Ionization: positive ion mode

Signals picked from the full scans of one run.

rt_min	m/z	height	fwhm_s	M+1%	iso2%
2.63	423.174	1.3e1	5	-	-
2.64	361.201	9.1e0	3	-	-
2.66	382.180	3.4e1	5	-	-
2.66	227.110	2.7e1	3	-	-
2.66	130.971	2.4e1	10	-	-
2.66	157.140	1.8e1	3	-	-
2.67	282.165	3.9e1	3	-	-
2.67	128.958	2.6e1	7	-	-
2.68	449.232	1.7e1	5	-	-
2.68	201.015	9.1e0	3	-	-
2.68	462.235	8.2e0	5	-	-
2.71	242.105	3.6e1	3	-	-
2.71	155.004	2.0e1	7	-	-
2.71	111.021	1.5e1	7	-	-
2.71	158.969	4.1e1	4	-	-
2.71	203.125	1.2e1	3	-	-
2.72	505.221	2.2e1	3	-	-
2.72	114.975	8.1e0	7	-	-
2.73	186.961	1.1e1	5	-	-
2.74	382.050	9.1e0	4	-	-
2.74	158.004	8.1e0	6	-	-
2.75	279.140	5.9e1	3	-	-
2.76	347.149	1.4e1	7	-	-
2.76	201.018	1.1e1	5	-	-
2.77	343.195	1.1e1	5	-	-
2.78	259.049	5.1e1	4	-	-
2.78	158.082	1.9e1	3	-	-
2.78	177.061	1.5e1	6	-	-
2.78	247.145	1.1e1	4	-	-
2.79	516.239	4.0e1	3	-	-
2.79	331.204	1.8e1	7	-	-
2.80	112.079	8.1e0	3	-	-
2.81	488.239	9.1e0	4	-	-
2.82	111.021	1.4e1	3	-	-
2.84	159.036	4.6e1	5	-	-
2.85	159.032	4.3e1	4	-	-
2.85	130.971	1.9e1	6	-	-
2.85	158.008	1.1e1	4	-	-
2.86	132.105	3.5e1	3	-	-
2.86	155.008	2.8e1	13	-	-
2.87	599.185	1.7e1	6	-	-
2.88	816.389	1.5e1	5	-	-
2.88	115.964	9.1e0	3	-	-
2.90	360.214	3.4e1	4	-	-
2.90	185.988	1.4e1	6	-	-
2.93	135.105	3.9e1	4	-	-
2.93	488.160	1.3e1	4	-	-
2.96	111.023	1.5e1	11	-	-
2.97	332.222	2.9e1	3	-	-
2.98	158.007	9.1e0	5	-	-
2.99	158.967	4.5e1	33	-	-
3.01	128.957	2.5e1	14	-	-
3.01	330.206	1.1e1	4	-	-
3.03	239.152	2.8e1	4	-	-
3.03	185.953	8.3e0	5	-	-
3.04	373.255	1.8e1	3	-	-
3.04	261.143	1.4e1	4	-	-
3.04	155.004	2.0e1	4	-	-
3.06	302.207	3.3e1	4	-	-
3.07	113.968	5.1e1	27	-	-
3.07	182.994	8.1e0	3	-	-
3.09	115.970	7.8e0	4	-	-
3.10	295.173	2.3e1	2	-	-
3.10	186.967	2.0e1	6	-	-
3.10	201.010	1.4e1	4	-	-
3.11	280.137	2.2e1	3	-	-
3.12	230.160	1.3e1	3	-	-
3.14	116.077	1.4e1	6	-	-
3.14	389.231	9.1e0	5	-	-
3.14	112.018	8.1e0	4	-	-
3.15	323.176	3.9e1	4	-	-
3.15	111.024	1.7e1	4	-	-
3.18	416.241	1.5e1	4	-	-
3.19	130.970	2.7e1	19	-	-
3.20	146.067	4.5e1	3	-	-
3.20	503.141	1.2e1	4	-	-
3.20	886.216	1.0e1	2	-	-
3.21	420.151	4.2e1	3	-	-
3.22	353.091	5.1e1	2	-	-
3.22	406.147	5.1e1	3	-	-
3.22	165.057	2.6e1	3	-	-
3.22	140.053	2.0e1	2	-	-
3.23	207.071	4.1e1	3	-	-
3.23	599.171	1.3e1	5	-	-
3.24	788.206	3.0e1	3	-	-
3.25	166.088	2.2e1	2	-	-
3.26	155.007	2.2e1	6	-	-
3.26	128.955	2.8e1	20	-	-
3.26	111.022	1.8e1	4	-	-
3.27	342.213	2.2e1	5	-	-
3.28	128.960	2.5e1	6	-	-
3.29	420.159	4.7e1	4	-	-
3.30	158.970	4.4e1	5	-	-
3.31	186.965	1.5e1	4	-	-
3.31	383.115	3.1e1	3	-	-
3.31	773.228	2.3e1	2	-	-
3.31	111.026	2.2e1	5	-	-
3.31	283.176	1.4e1	4	-	-
3.31	441.119	1.3e1	4	-	-
3.34	625.149	1.9e1	4	-	-
3.35	209.159	3.7e1	3	-	-
3.35	266.164	8.1e0	4	-	-
3.36	158.009	1.0e1	7	-	-
3.37	145.091	2.1e1	3	-	-
3.39	552.597	2.0e1	2	-	-
3.40	568.121	5.2e1	4	-	-
3.40	552.257	4.6e1	4	-	-
3.40	569.131	1.4e1	4	-	-
3.40	115.971	1.2e1	7	-	-
3.41	341.144	3.2e1	5	-	-
3.41	130.973	2.3e1	14	-	-
3.42	177.064	9.0e0	7	-	-
3.42	561.222	1.2e1	3	-	-
3.42	116.071	8.1e0	6	-	-
3.43	112.023	9.1e0	5	-	-
3.44	503.219	3.1e1	3	-	-
3.45	147.050	3.3e1	4	-	-
3.45	186.964	2.0e1	5	-	-
3.46	102.095	2.0e1	5	-	-
3.47	158.967	4.5e1	11	-	-
3.48	694.082	1.7e1	4	-	-
3.48	377.190	1.6e1	4	-	-
3.49	111.978	8.1e0	4	-	-
3.50	473.268	2.4e1	3	-	-
3.50	375.229	1.5e1	3	-	-
3.51	259.117	2.4e1	7	-	-
3.53	111.023	2.1e1	24	-	-
3.54	342.181	3.1e1	3	-	-
3.54	595.795	1.2e1	4	-	-
3.55	403.244	1.7e1	5	-	-
3.56	117.096	5.0e1	3	-	-
3.56	594.812	3.5e1	3	-	-
3.56	155.003	2.1e1	9	-	-
3.56	587.276	8.1e0	6	-	-
3.58	128.958	2.0e1	7	-	-
3.58	102.099	1.8e1	5	-	-
3.59	437.196	2.4e1	4	-	-
3.59	102.093	1.8e1	7	-	-
3.59	607.608	4.8e1	3	-	-
3.60	582.981	1.9e1	4	-	-
3.61	629.129	1.1e1	3	-	-
3.62	693.081	5.7e1	5	-	-
3.63	113.969	4.9e1	32	-	-
3.63	457.121	2.3e1	5	-	-
3.64	130.165	4.2e1	3	-	-
3.66	128.958	2.9e1	4	-	-
3.67	444.224	5.6e1	3	-	-
3.68	293.125	3.8e1	2	-	-
3.68	155.010	1.8e1	5	-	-
3.68	102.094	1.8e1	4	-	-
3.68	407.077	1.2e1	4	-	-
3.68	110.019	9.1e0	13	-	-
3.68	111.974	7.5e0	4	-	-
3.69	147.048	3.2e1	4	-	-
3.69	565.164	1.1e1	7	-	-
3.69	419.181	9.1e0	5	-	-
3.70	263.150	3.5e1	6	-	-
3.70	439.101	9.1e0	5	-	-
3.70	186.958	2.3e1	5	-	-
3.71	383.171	1.7e1	2	-	-
3.71	158.007	8.1e0	5	-	-
3.72	547.155	8.1e0	4	-	-
3.73	112.019	8.1e0	3	-	-
3.74	420.258	5.0e1	3	45	-
3.75	488.250	9.1e0	5	-	-
3.75	667.858	2.3e1	3	-	-
3.75	667.347	8.1e0	8	-	-
3.76	102.094	2.3e1	10	-	-
3.78	433.122	4.2e1	5	-	-
3.79	185.991	1.1e1	5	-	-
3.80	111.022	2.9e1	7	-	-
3.80	680.079	2.7e1	5	-	-
3.80	112.020	1.2e1	6	-	-
3.81	318.210	2.5e1	4	-	-
3.81	986.311	1.4e1	4	-	-
3.81	564.147	1.8e1	3	-	-
3.81	155.003	1.7e1	5	-	-
3.81	584.022	1.6e1	4	-	-
3.82	177.060	5.1e1	3	-	-
3.82	207.073	2.2e1	5	-	-
3.83	130.969	2.4e1	5	-	-
3.83	772.352	1.0e1	5	-	-
3.83	111.983	9.1e0	11	-	-
3.84	351.160	2.4e1	4	-	-
3.84	186.967	1.5e1	7	-	-
3.85	608.617	2.0e1	5	105	-
3.86	634.073	4.6e1	4	-	-
3.86	431.281	3.1e1	3	-	-
3.86	619.109	2.3e1	3	-	-
3.86	614.156	3.4e1	6	-	-
3.87	579.151	4.5e1	3	-	-
3.87	601.121	1.1e1	2	-	-
3.90	149.029	8.1e0	5	-	-
3.94	349.151	3.9e1	5	-	-
3.94	545.047	2.8e1	3	-	-
3.94	630.143	1.4e1	4	-	-
3.94	618.582	1.3e1	5	-	-
3.95	787.219	3.3e1	3	-	-
3.95	649.125	2.8e1	6	-	-
3.95	589.349	1.4e1	3	-	-
3.96	130.972	2.3e1	6	-	-
3.97	640.276	5.7e1	3	-	-
3.97	727.205	1.8e1	6	-	-
3.97	552.298	3.6e1	3	-	-
3.98	128.956	2.8e1	9	-	-
3.99	186.954	1.4e1	5	-	-
4.00	355.072	2.7e1	5	-	-
4.00	155.006	2.4e1	7	-	-
4.00	128.952	2.2e1	4	-	-
4.00	765.869	1.6e1	3	-	-
4.01	141.961	5.7e1	8	-	-
4.02	209.156	5.4e1	3	-	-
4.03	561.052	5.7e1	3	-	-
4.03	102.094	2.2e1	4	-	-
4.03	141.964	5.6e1	10	-	-
4.03	660.814	2.8e1	3	-	-
4.03	111.024	2.1e1	7	-	-
4.03	201.019	8.0e0	4	-	-
4.04	667.134	2.9e1	4	-	-
4.04	403.261	2.4e1	3	-	-
4.05	903.261	9.1e0	4	-	-
4.06	956.123	3.1e1	3	-	-
4.06	130.970	2.0e1	8	-	-
4.06	566.484	1.8e1	2	-	-
4.08	700.359	9.9e0	5	-	-
4.09	933.284	8.1e0	3	-	-
4.11	322.182	3.5e1	2	-	-
4.11	843.108	2.0e1	4	-	-
4.12	465.102	3.6e1	3	-	-
4.12	169.054	3.2e1	4	-	-
4.13	102.093	1.9e1	12	-	-
4.13	757.215	1.4e1	2	-	-
4.13	158.006	8.5e0	8	-	-
4.14	186.956	1.0e1	6	-	-
4.14	691.322	5.2e1	3	-	-
4.15	618.077	5.1e1	3	-	-
4.15	956.150	1.8e1	3	-	-
4.16	592.623	2.2e1	3	-	-
4.16	626.183	8.1e0	5	-	-
4.17	502.284	1.1e1	7	-	-
4.18	319.120	1.6e1	3	-	-
4.19	700.380	3.3e1	2	-	-
4.19	579.180	1.9e1	5	-	-
4.20	758.219	3.8e1	4	-	-
4.20	111.024	2.1e1	7	-	-
4.20	644.314	1.6e1	4	-	-
4.21	158.965	4.5e1	16	-	-
4.21	130.970	2.0e1	4	-	-
4.22	634.235	5.1e1	4	-	-
4.22	692.862	1.0e1	4	-	-
4.23	155.003	2.5e1	5	-	-
4.23	389.174	1.1e1	5	-	-
4.24	158.013	9.1e0	4	-	-
4.25	113.967	3.8e1	30	-	-
4.25	237.197	5.8e1	4	-	-
4.25	168.071	4.1e1	3	-	-
4.29	1836.403	5.5e1	3	118	-
4.29	1211.298	4.1e1	3	78	48
4.30	595.417	4.2e1	3	-	-
4.30	601.302	3.4e1	3	-	-
4.30	1839.411	2.8e1	3	-	-
4.30	346.241	2.0e1	3	-	-
4.30	552.319	5.2e1	3	-	-
4.31	536.236	4.1e1	3	-	-
4.31	651.096	3.1e1	3	-	-
4.31	650.083	3.0e1	6	-	-
4.31	619.142	2.0e1	4	-	-
4.31	945.659	1.3e1	5	-	-
4.32	279.178	5.1e1	4	-	-
4.32	787.234	3.0e1	5	-	-
4.32	186.959	1.4e1	4	-	-
4.34	141.961	5.4e1	6	-	-
4.34	340.078	9.1e0	5	-	-
4.35	158.965	5.5e1	6	-	-
4.35	482.229	5.0e1	4	-	-
4.35	666.228	2.4e1	6	-	-
4.35	186.965	1.7e1	3	-	-
4.36	141.965	5.8e1	6	-	-
4.36	111.986	1.1e1	6	-	-
4.36	110.018	9.0e0	4	-	-
4.37	111.021	2.3e1	4	-	-
4.37	102.095	2.2e1	9	-	-
4.37	511.181	1.7e1	4	-	-
4.37	201.017	1.3e1	6	-	-
4.40	755.187	3.6e1	4	-	-
4.40	803.212	1.4e1	3	-	-
4.40	225.150	1.0e1	5	-	-
4.41	623.137	1.6e1	4	-	-
4.41	1467.340	1.2e1	4	-	-
4.42	464.128	5.2e1	4	-	-
4.42	1874.552	4.3e1	3	-	-
4.42	663.130	3.9e1	5	-	-
4.42	785.199	3.4e1	5	-	-
4.42	285.173	2.1e1	4	-	-
4.43	801.204	5.4e1	3	-	-
4.43	786.213	4.8e1	2	-	-
4.43	1465.304	3.5e1	2	-	-
4.43	840.132	2.4e1	5	-	-
4.43	732.650	1.1e1	4	-	-
4.44	580.188	3.9e1	4	-	-
4.44	768.073	1.1e1	4	-	-
4.45	128.956	2.2e1	6	-	-
4.46	804.428	3.2e1	3	-	-
4.46	130.969	1.8e1	4	-	-
4.46	612.187	1.0e1	6	-	-
4.48	111.990	1.4e1	6	-	-
4.48	112.018	1.1e1	3	-	-
4.49	127.043	1.5e1	5	-	-
4.51	374.233	5.2e1	4	-	-
4.51	102.092	1.6e1	7	-	-
4.52	597.184	4.9e1	5	-	-
4.52	715.141	4.2e1	2	-	-
4.52	110.024	1.1e1	4	-	-
4.53	681.167	1.4e1	7	-	-
4.54	580.164	2.6e1	5	-	-
4.54	102.096	2.2e1	4	-	-
4.54	201.126	1.6e1	3	-	-
4.54	594.648	1.2e1	3	-	-
4.55	415.109	4.5e1	3	-	-
4.55	113.968	4.4e1	8	-	-
4.55	711.179	3.1e1	5	-	-
4.55	487.035	1.7e1	3	-	-
4.57	637.182	2.7e1	3	-	-
4.57	577.166	3.2e1	6	31	-
4.57	772.028	1.8e1	4	-	-
4.58	756.321	2.7e1	6	-	-
4.59	113.965	4.2e1	4	-	-
4.60	788.230	4.7e1	5	-	-
4.60	201.016	1.3e1	3	-	-
4.61	128.956	2.5e1	5	-	-
4.61	462.272	2.0e1	4	-	-
4.62	767.165	3.9e1	4	-	-
4.62	649.276	1.9e1	2	-	-
4.62	726.233	1.5e1	7	-	-
4.62	111.992	1.0e1	5	-	-
4.63	163.137	5.5e1	3	-	-
4.63	363.148	5.4e1	4	-	-
4.63	707.220	3.3e1	9	-	-
4.63	107.076	1.9e1	4	-	-
4.63	110.020	1.3e1	5	-	-
4.64	137.062	5.7e1	5	-	-
4.64	565.163	1.7e1	3	-	-
4.65	539.234	5.5e1	3	-	-
4.66	790.209	1.8e1	3	-	-
4.66	659.167	8.1e0	5	-	-
4.67	468.240	2.8e1	4	-	-
4.67	175.078	2.0e1	3	-	-
4.67	622.248	9.1e0	4	-	-
4.68	102.094	2.5e1	5	-	-
4.68	561.177	1.8e1	4	-	-
4.68	186.965	1.7e1	10	-	-
4.68	705.238	9.4e0	5	-	-
4.68	552.229	9.1e0	3	-	-
4.69	158.008	1.4e1	3	-	-
4.70	577.154	5.0e1	6	-	-
4.70	602.264	8.1e0	5	-	-
4.71	186.957	1.5e1	5	-	-
4.71	568.273	9.7e0	4	-	-
4.72	182.995	1.7e1	8	-	-
4.72	115.970	1.0e1	8	-	-
4.73	812.230	1.1e1	6	-	-
4.74	831.235	5.2e1	4	-	-
4.74	481.105	2.5e1	5	-	-
4.74	832.250	2.5e1	3	-	-
4.74	736.395	2.2e1	4	-	-
4.74	201.014	1.4e1	4	-	-
4.74	130.972	2.2e1	10	-	-
4.75	725.239	3.7e1	4	-	-
4.75	128.955	3.3e1	17	-	-
4.75	130.969	3.2e1	7	-	-
4.75	100.511	8.1e0	4	-	-
4.76	113.969	4.4e1	9	-	-
4.76	155.005	2.2e1	3	-	-
4.77	625.176	5.7e1	3	-	-
4.77	344.262	4.8e1	4	-	-
4.77	698.750	1.8e1	5	-	-
4.78	677.213	3.2e1	5	-	-
4.78	325.109	1.4e1	4	-	-
4.78	741.195	9.1e0	4	-	-
4.79	787.222	3.0e1	3	-	-
4.79	102.096	1.5e1	4	-	-
4.79	965.408	1.2e1	4	-	-
4.79	158.966	5.2e1	9	10	-
4.79	429.224	4.0e1	4	-	-
4.79	518.155	3.8e1	2	-	-
4.79	465.236	1.4e1	3	-	-
4.80	211.137	2.5e1	5	-	-
4.84	800.672	2.8e1	5	-	-
4.84	678.096	2.4e1	4	-	-
4.86	1565.340	3.4e1	4	-	-
4.86	1624.354	2.8e1	3	79	-
4.86	790.171	1.9e1	4	-	-
4.87	211.144	2.3e1	4	-	-
4.87	1599.386	1.1e1	3	-	-
4.88	1594.348	5.7e1	5	102	-
4.88	797.675	5.1e1	6	72	-
4.88	624.285	4.2e1	9	-	-
4.88	1263.342	3.4e1	4	-	-
4.88	729.357	3.2e1	5	-	-
4.88	743.903	2.8e1	4	-	-
